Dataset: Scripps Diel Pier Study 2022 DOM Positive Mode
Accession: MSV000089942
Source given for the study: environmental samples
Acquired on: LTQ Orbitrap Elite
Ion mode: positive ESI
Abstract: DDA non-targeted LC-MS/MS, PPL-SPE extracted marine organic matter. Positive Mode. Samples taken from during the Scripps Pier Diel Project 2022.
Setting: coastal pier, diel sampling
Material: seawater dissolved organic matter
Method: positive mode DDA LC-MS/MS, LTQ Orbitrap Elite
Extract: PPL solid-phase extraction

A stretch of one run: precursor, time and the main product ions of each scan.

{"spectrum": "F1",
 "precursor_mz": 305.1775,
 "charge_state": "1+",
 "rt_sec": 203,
 "mz_array": [99.079, 143.105, 161.106, 243.157, 245.091, 245.128, 259.105, 259.144, 261.158, 273.087, 273.122, 277.118, 287.100, 287.138, 287.175],
 "intensity_array": [18, 18, 23, 25, 55, 35, 31, 22, 27, 32, 73, 30, 46, 100, 24]}

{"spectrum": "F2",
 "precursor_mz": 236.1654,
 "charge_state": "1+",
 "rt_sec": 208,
 "mz_array": [59.040, 140.062, 168.057, 192.056, 200.063, 204.102, 216.056, 218.117, 218.153, 220.052, 224.061, 236.164],
 "intensity_array": [1, 1, 1, 3, 1, 2, 3, 1, 4, 2, 3, 100]}

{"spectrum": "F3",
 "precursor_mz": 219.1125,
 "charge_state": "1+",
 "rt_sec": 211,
 "mz_array": [159.091, 160.075, 173.096, 177.102, 201.102, 219.115],
 "intensity_array": [100, 87, 4, 80, 38, 96]}

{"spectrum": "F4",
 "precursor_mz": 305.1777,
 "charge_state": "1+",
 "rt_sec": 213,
 "mz_array": [99.081, 205.097, 245.092, 245.129, 259.109, 259.145, 263.103, 273.088, 273.122, 277.120, 285.142, 287.103, 287.139, 294.972],
 "intensity_array": [18, 18, 46, 26, 22, 21, 24, 21, 85, 32, 24, 60, 100, 14]}

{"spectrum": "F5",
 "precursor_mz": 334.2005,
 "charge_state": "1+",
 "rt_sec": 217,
 "mz_array": [316.189, 334.201],
 "intensity_array": [3, 100]}

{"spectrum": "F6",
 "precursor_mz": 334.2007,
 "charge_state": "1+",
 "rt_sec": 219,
 "mz_array": [316.190, 334.201],
 "intensity_array": [3, 100]}

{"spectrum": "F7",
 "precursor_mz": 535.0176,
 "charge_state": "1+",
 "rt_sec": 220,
 "mz_array": [76.102, 197.848, 221.092, 267.100, 313.182, 348.379, 361.148, 375.159, 468.278, 516.240, 517.228],
 "intensity_array": [37, 38, 38, 40, 53, 42, 56, 48, 45, 46, 100]}

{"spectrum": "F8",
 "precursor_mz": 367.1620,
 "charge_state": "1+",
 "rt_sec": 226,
 "mz_array": [322.138],
 "intensity_array": [100]}

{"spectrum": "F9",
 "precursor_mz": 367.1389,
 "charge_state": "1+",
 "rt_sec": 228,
 "mz_array": [322.138],
 "intensity_array": [100]}

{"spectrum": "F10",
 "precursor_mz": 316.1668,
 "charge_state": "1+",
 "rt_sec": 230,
 "mz_array": [148.112, 176.106, 248.107, 272.200, 316.167],
 "intensity_array": [1, 7, 1, 2, 100]}

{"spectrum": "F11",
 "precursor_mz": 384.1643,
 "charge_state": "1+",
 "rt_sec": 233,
 "mz_array": [88.087, 177.957, 199.084, 203.077, 338.134, 350.956],
 "intensity_array": [86, 90, 94, 83, 100, 91]}

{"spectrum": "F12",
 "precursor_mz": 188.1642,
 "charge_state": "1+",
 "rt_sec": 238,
 "mz_array": [139.054, 140.062, 163.053, 164.061, 166.040, 168.056, 176.061, 184.051],
 "intensity_array": [4, 35, 9, 4, 5, 100, 4, 4]}

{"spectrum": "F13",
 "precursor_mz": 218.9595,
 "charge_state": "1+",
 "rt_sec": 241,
 "mz_array": [200.947, 218.958],
 "intensity_array": [100, 10]}

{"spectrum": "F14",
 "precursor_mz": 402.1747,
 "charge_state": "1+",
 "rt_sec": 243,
 "mz_array": [50.081, 59.991, 68.933, 134.937, 152.932, 184.973, 213.261, 236.147, 293.701, 300.177, 311.127, 342.134, 384.147, 384.184],
 "intensity_array": [23, 20, 22, 24, 25, 27, 25, 100, 24, 27, 27, 27, 60, 52]}

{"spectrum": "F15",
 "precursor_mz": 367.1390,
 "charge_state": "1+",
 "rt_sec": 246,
 "mz_array": [175.112, 182.155, 229.087, 289.120, 293.114, 293.154, 303.098, 303.132, 306.135, 307.131, 307.166, 317.113, 321.143, 323.166, 325.185, 334.129, 335.125, 335.161, 339.128, 339.162, 349.141, 349.179],
 "intensity_array": [6, 10, 6, 9, 11, 8, 10, 9, 6, 13, 11, 17, 13, 6, 8, 8, 100, 26, 10, 6, 40, 24]}

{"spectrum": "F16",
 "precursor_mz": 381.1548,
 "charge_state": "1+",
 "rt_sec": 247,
 "mz_array": [243.080, 253.123, 285.112, 289.119, 301.071, 303.129, 307.129, 316.116, 317.117, 321.147, 331.093, 331.127, 335.159, 345.139, 348.142, 349.103, 349.142, 349.177, 353.176, 363.114, 363.157, 363.197],
 "intensity_array": [25, 13, 13, 18, 12, 18, 18, 100, 78, 24, 20, 17, 25, 17, 25, 29, 88, 37, 13, 12, 61, 30]}

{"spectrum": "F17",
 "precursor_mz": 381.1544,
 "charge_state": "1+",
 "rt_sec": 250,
 "mz_array": [151.915, 197.037, 243.080, 246.185, 275.067, 301.069, 307.130, 317.116, 321.111, 321.145, 325.119, 331.126, 335.161, 345.142, 349.102, 349.141, 349.176, 362.197, 363.155, 363.198, 363.231, 381.152],
 "intensity_array": [7, 5, 30, 14, 5, 29, 10, 16, 7, 25, 8, 5, 11, 8, 30, 47, 25, 8, 30, 22, 11, 100]}

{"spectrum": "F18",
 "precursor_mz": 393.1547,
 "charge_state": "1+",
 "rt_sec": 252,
 "mz_array": [61.003, 63.051, 66.981, 71.990, 76.874, 109.852, 110.105, 117.942, 165.066, 169.979, 192.809, 201.127, 302.872, 321.076, 333.145, 349.176, 361.138, 361.176, 367.009, 375.152, 375.191, 384.001],
 "intensity_array": [20, 21, 23, 23, 20, 26, 22, 23, 22, 21, 25, 26, 21, 22, 64, 68, 100, 65, 25, 95, 74, 40]}

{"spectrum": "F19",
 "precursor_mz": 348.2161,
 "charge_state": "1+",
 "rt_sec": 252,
 "mz_array": [316.189, 348.217],
 "intensity_array": [5, 100]}

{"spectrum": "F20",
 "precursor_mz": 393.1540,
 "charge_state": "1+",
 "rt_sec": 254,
 "mz_array": [62.073, 62.974, 86.109, 188.168, 280.151, 319.131, 327.249, 329.139, 333.107, 333.145, 347.159, 361.103, 361.140, 361.177, 365.142, 375.154, 375.190, 384.000],
 "intensity_array": [17, 21, 20, 20, 23, 38, 21, 20, 24, 63, 35, 21, 61, 100, 22, 59, 78, 36]}

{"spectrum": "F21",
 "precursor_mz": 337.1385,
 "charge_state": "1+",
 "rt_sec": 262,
 "mz_array": [217.096, 241.095, 242.080, 244.096, 245.091, 259.107, 270.076, 277.118, 287.102, 291.134, 305.112, 305.147, 319.130, 337.141],
 "intensity_array": [4, 6, 7, 4, 100, 18, 5, 15, 37, 4, 44, 4, 5, 91]}

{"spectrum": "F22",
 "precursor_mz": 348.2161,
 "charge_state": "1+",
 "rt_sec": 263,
 "mz_array": [316.189, 330.209, 348.218],
 "intensity_array": [7, 1, 100]}

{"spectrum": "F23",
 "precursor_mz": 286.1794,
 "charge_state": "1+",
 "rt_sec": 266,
 "mz_array": [258.052, 286.179],
 "intensity_array": [8, 100]}

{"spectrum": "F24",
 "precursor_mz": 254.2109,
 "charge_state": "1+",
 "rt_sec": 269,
 "mz_array": [84.080, 158.015, 172.030, 182.015, 196.030, 206.014, 254.210],
 "intensity_array": [1, 1, 1, 2, 1, 1, 100]}

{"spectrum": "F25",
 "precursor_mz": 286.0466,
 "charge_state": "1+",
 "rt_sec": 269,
 "mz_array": [258.051, 259.055, 286.046],
 "intensity_array": [2, 1, 100]}

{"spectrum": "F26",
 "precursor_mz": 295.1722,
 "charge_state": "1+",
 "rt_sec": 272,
 "mz_array": [125.095, 137.042, 143.052, 143.085, 145.101, 159.117, 161.095, 171.116, 295.171],
 "intensity_array": [1, 1, 2, 1, 1, 1, 1, 1, 100]}

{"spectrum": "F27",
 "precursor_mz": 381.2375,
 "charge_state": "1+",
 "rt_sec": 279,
 "mz_array": [97.977, 100.026, 335.002, 363.821, 370.971],
 "intensity_array": [74, 99, 100, 86, 95]}

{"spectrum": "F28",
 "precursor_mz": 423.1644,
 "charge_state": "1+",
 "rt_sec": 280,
 "mz_array": [67.058, 68.970, 75.015, 115.068, 141.102, 243.080, 266.814, 266.842, 275.130, 284.787, 325.227, 337.003, 379.137, 384.476, 391.144, 391.186, 393.431, 405.165, 405.203, 423.160],
 "intensity_array": [3, 4, 4, 4, 4, 8, 4, 4, 4, 4, 4, 4, 4, 4, 8, 7, 4, 10, 8, 100]}

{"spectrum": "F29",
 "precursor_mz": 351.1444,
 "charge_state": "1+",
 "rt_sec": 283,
 "mz_array": [94.064, 150.077, 154.828, 211.763, 221.134, 259.109, 271.170, 277.121, 291.098, 291.134, 301.116, 317.111, 319.130, 319.168, 323.132, 323.166, 331.018, 333.146, 333.183, 333.221],
 "intensity_array": [18, 44, 17, 18, 21, 33, 20, 65, 31, 100, 22, 19, 87, 54, 32, 35, 20, 78, 37, 19]}

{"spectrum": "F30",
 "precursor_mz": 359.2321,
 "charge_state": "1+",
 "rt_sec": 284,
 "mz_array": [107.085, 122.096, 133.101, 135.080, 136.112, 149.096, 160.111, 161.096, 164.106, 176.106, 178.122, 188.106, 196.133, 205.133, 223.145, 225.160, 251.138, 264.158, 312.196, 341.220, 342.204, 359.234],
 "intensity_array": [4, 2, 2, 7, 2, 3, 2, 4, 4, 2, 3, 1, 3, 19, 1, 1, 1, 1, 4, 4, 4, 100]}

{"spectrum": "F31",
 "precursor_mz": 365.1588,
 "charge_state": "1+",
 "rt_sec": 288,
 "mz_array": [205.085, 233.116, 263.103, 265.122, 291.097, 291.132, 301.118, 305.113, 305.148, 315.135, 319.132, 319.166, 323.127, 333.107, 333.144, 333.182, 347.125, 347.164, 347.199, 347.237, 356.838, 365.163],
 "intensity_array": [3, 3, 3, 2, 5, 5, 4, 4, 7, 4, 4, 4, 3, 4, 17, 4, 6, 10, 3, 3, 2, 100]}

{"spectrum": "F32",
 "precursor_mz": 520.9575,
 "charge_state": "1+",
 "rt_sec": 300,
 "mz_array": [72.052, 79.054, 89.959, 140.072, 156.011, 168.138, 170.965, 205.088, 205.106, 358.184, 365.170, 368.186, 371.280, 498.774, 502.178],
 "intensity_array": [44, 42, 52, 41, 41, 100, 40, 73, 51, 40, 93, 50, 45, 43, 50]}

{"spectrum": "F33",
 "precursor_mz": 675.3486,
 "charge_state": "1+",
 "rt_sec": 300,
 "mz_array": [75.039, 176.106, 177.110, 206.117, 234.112, 601.346, 602.349, 603.353, 675.346],
 "intensity_array": [5, 18, 3, 2, 2, 23, 15, 1, 100]}

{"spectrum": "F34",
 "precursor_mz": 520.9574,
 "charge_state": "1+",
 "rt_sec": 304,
 "mz_array": [61.922, 65.057, 65.912, 69.964, 94.911, 95.037, 105.984, 106.868, 150.090, 205.089, 488.210],
 "intensity_array": [39, 34, 45, 43, 41, 44, 40, 38, 45, 45, 100]}

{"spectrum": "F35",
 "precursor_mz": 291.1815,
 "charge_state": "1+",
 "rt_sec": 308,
 "mz_array": [203.106, 213.090, 217.121, 231.101, 231.138, 249.126, 249.164, 253.113, 257.038, 259.107, 263.107, 263.142, 267.021, 271.019, 273.128, 273.186, 275.049, 276.114, 279.021, 281.039, 285.033, 289.028],
 "intensity_array": [20, 24, 20, 39, 24, 30, 15, 20, 18, 31, 34, 53, 37, 73, 59, 30, 20, 27, 22, 100, 53, 66]}

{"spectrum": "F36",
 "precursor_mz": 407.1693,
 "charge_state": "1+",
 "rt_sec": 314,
 "mz_array": [65.077, 102.993, 107.034, 132.955, 154.108, 163.025, 178.845, 178.862, 188.055, 193.771, 207.200, 302.023, 339.971, 347.125, 355.655, 355.737, 375.153, 389.165, 389.208, 407.169],
 "intensity_array": [1, 2, 1, 1, 2, 1, 2, 1, 2, 1, 1, 2, 2, 2, 2, 2, 4, 5, 4, 100]}

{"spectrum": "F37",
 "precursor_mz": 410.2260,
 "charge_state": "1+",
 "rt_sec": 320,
 "mz_array": [354.241, 391.221, 392.216, 393.219, 410.226],
 "intensity_array": [4, 16, 100, 11, 83]}

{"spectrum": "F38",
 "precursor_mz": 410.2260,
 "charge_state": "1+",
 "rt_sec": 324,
 "mz_array": [154.086, 310.173, 372.252, 373.255, 410.226],
 "intensity_array": [1, 1, 2, 1, 100]}

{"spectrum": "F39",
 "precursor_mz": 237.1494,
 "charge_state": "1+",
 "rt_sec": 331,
 "mz_array": [209.095],
 "intensity_array": [100]}

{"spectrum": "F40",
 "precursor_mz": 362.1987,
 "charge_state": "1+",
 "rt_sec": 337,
 "mz_array": [118.050, 192.070, 199.083, 210.080, 280.191, 298.201],
 "intensity_array": [11, 16, 11, 15, 16, 100]}

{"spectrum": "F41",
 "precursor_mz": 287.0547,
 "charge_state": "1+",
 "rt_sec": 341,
 "mz_array": [147.091, 287.055],
 "intensity_array": [1, 100]}

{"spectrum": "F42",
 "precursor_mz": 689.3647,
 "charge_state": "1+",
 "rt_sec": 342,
 "mz_array": [176.106, 177.113, 206.117, 234.112, 548.604, 601.346, 602.349, 689.362],
 "intensity_array": [28, 2, 3, 2, 1, 33, 6, 100]}

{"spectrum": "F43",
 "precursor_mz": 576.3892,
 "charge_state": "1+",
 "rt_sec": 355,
 "mz_array": [166.122, 167.126, 308.221, 309.224, 539.347, 557.357, 558.367, 576.384],
 "intensity_array": [100, 20, 6, 9, 3, 16, 10, 51]}

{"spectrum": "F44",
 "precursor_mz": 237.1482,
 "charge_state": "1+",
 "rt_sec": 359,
 "mz_array": [236.057, 237.027, 237.040, 237.070, 237.126, 237.146, 237.165],
 "intensity_array": [4, 1, 1, 100, 12, 2, 2]}

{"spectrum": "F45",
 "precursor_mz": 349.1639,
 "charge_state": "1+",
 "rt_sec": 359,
 "mz_array": [137.058, 161.095, 211.110, 217.121, 227.105, 243.138, 247.131, 253.121, 257.116, 257.154, 271.131, 285.146, 289.108, 289.144, 303.159, 313.143, 317.097, 317.139, 321.149, 331.154, 331.192, 349.166],
 "intensity_array": [5, 5, 4, 4, 4, 4, 4, 4, 5, 5, 6, 4, 7, 7, 5, 6, 7, 8, 4, 9, 7, 100]}

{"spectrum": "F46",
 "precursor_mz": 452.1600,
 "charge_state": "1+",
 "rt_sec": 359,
 "mz_array": [50.007, 62.889, 70.951, 89.024, 126.061, 150.090, 173.136, 194.846, 254.225, 389.944, 407.167, 415.174, 440.405, 441.007, 452.162],
 "intensity_array": [9, 10, 10, 11, 11, 13, 11, 13, 11, 17, 11, 11, 16, 12, 100]}

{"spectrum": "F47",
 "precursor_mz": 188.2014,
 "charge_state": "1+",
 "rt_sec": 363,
 "mz_array": [139.054, 140.062, 163.054, 164.062, 166.041, 168.057, 184.051],
 "intensity_array": [5, 34, 10, 4, 5, 100, 4]}

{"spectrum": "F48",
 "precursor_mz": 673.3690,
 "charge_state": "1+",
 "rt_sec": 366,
 "mz_array": [65.039, 176.106, 177.115, 206.117, 234.111, 585.351, 673.367],
 "intensity_array": [1, 22, 2, 3, 2, 28, 100]}

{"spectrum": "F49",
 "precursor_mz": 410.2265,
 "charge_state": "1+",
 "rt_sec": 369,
 "mz_array": [154.086, 164.107, 208.133, 310.174, 372.252, 410.226],
 "intensity_array": [1, 1, 1, 1, 1, 100]}

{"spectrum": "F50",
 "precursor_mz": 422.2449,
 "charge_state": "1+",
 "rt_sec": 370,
 "mz_array": [59.916, 94.090, 95.889, 145.133, 150.811, 164.105, 197.841, 278.290, 386.267, 422.246],
 "intensity_array": [1, 2, 2, 5, 2, 2, 2, 2, 3, 100]}

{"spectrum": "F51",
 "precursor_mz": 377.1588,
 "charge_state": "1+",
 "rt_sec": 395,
 "mz_array": [125.060, 137.060, 147.117, 151.076, 177.091, 203.070, 257.118, 257.152, 271.133, 285.113, 285.148, 299.130, 303.163, 313.145, 313.181, 317.141, 331.157, 345.130, 345.172, 359.151, 359.186, 377.155],
 "intensity_array": [4, 3, 3, 4, 4, 3, 4, 3, 4, 5, 6, 4, 3, 4, 3, 5, 8, 6, 6, 8, 5, 100]}

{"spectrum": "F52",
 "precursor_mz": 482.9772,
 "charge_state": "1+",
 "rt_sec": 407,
 "mz_array": [60.887, 107.085, 115.054, 123.079, 155.069, 185.043, 208.036, 227.111, 262.978, 265.104, 267.163, 314.153, 315.817, 345.089, 473.355, 479.997],
 "intensity_array": [42, 60, 43, 49, 40, 47, 100, 39, 43, 66, 47, 40, 42, 42, 40, 45]}

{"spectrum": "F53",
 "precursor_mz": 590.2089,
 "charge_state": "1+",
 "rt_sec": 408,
 "mz_array": [136.111, 137.115, 166.122, 196.133, 197.136, 590.205],
 "intensity_array": [23, 3, 5, 100, 16, 3]}

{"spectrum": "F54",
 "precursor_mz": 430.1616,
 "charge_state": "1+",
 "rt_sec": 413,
 "mz_array": [70.992, 93.069, 121.835, 123.834, 127.075, 131.085, 138.091, 148.112, 155.070, 187.113, 214.028, 229.123, 282.158, 373.704, 384.224, 394.178, 394.240, 398.162, 398.245, 402.190, 411.265, 412.174],
 "intensity_array": [33, 34, 37, 38, 51, 37, 33, 39, 68, 38, 34, 79, 34, 48, 51, 76, 100, 78, 87, 34, 83, 48]}

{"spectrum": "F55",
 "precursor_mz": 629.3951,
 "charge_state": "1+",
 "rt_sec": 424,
 "mz_array": [69.931, 81.086, 140.186, 146.830, 154.860, 169.983, 174.126, 192.137, 215.129, 215.762, 249.893, 343.755, 460.534, 472.881, 629.392],
 "intensity_array": [6, 4, 4, 4, 5, 4, 10, 11, 4, 5, 4, 4, 4, 4, 100]}

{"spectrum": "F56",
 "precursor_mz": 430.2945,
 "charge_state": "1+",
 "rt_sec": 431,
 "mz_array": [93.069, 95.049, 96.080, 107.085, 109.064, 109.100, 112.075, 119.085, 121.064, 121.100, 124.075, 126.090, 133.041, 133.100, 135.079, 135.116, 142.085, 149.095, 205.157, 394.273, 412.284, 430.296],
 "intensity_array": [4, 10, 69, 7, 14, 6, 49, 6, 7, 7, 6, 9, 7, 5, 5, 5, 5, 5, 6, 5, 6, 100]}

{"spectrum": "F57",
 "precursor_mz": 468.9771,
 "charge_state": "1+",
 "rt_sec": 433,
 "mz_array": [169.013, 170.016, 174.067, 175.075, 176.079, 186.015, 300.971, 324.062, 326.951, 342.072, 468.977],
 "intensity_array": [7, 1, 14, 5, 1, 2, 1, 1, 1, 1, 100]}

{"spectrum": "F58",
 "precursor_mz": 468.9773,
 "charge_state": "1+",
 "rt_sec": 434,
 "mz_array": [169.013, 174.067, 175.075, 176.078, 186.015, 300.971, 324.062, 326.950, 342.072, 468.976],
 "intensity_array": [5, 12, 5, 1, 2, 1, 1, 1, 1, 100]}

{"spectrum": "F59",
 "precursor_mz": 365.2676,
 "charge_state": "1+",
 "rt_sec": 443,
 "mz_array": [347.256, 348.259, 365.266],
 "intensity_array": [2, 1, 100]}

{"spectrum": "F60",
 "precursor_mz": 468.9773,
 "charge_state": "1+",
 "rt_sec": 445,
 "mz_array": [169.013, 174.067, 175.075, 176.078, 186.015, 300.971, 324.061, 326.950, 342.072, 468.976],
 "intensity_array": [5, 11, 5, 1, 2, 1, 1, 1, 1, 100]}

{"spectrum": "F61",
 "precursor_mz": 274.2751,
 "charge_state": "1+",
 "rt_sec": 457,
 "mz_array": [256.263, 259.110, 274.273],
 "intensity_array": [1, 1, 100]}

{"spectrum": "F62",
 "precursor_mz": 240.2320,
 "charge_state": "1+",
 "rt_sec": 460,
 "mz_array": [183.173, 240.231],
 "intensity_array": [1, 100]}

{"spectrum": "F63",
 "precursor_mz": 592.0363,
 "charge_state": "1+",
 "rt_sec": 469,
 "mz_array": [96.080, 240.114, 258.125, 260.121, 354.137, 372.148, 374.145, 411.981, 429.990, 454.071, 574.024, 592.035],
 "intensity_array": [5, 4, 22, 4, 6, 100, 41, 3, 4, 7, 8, 56]}
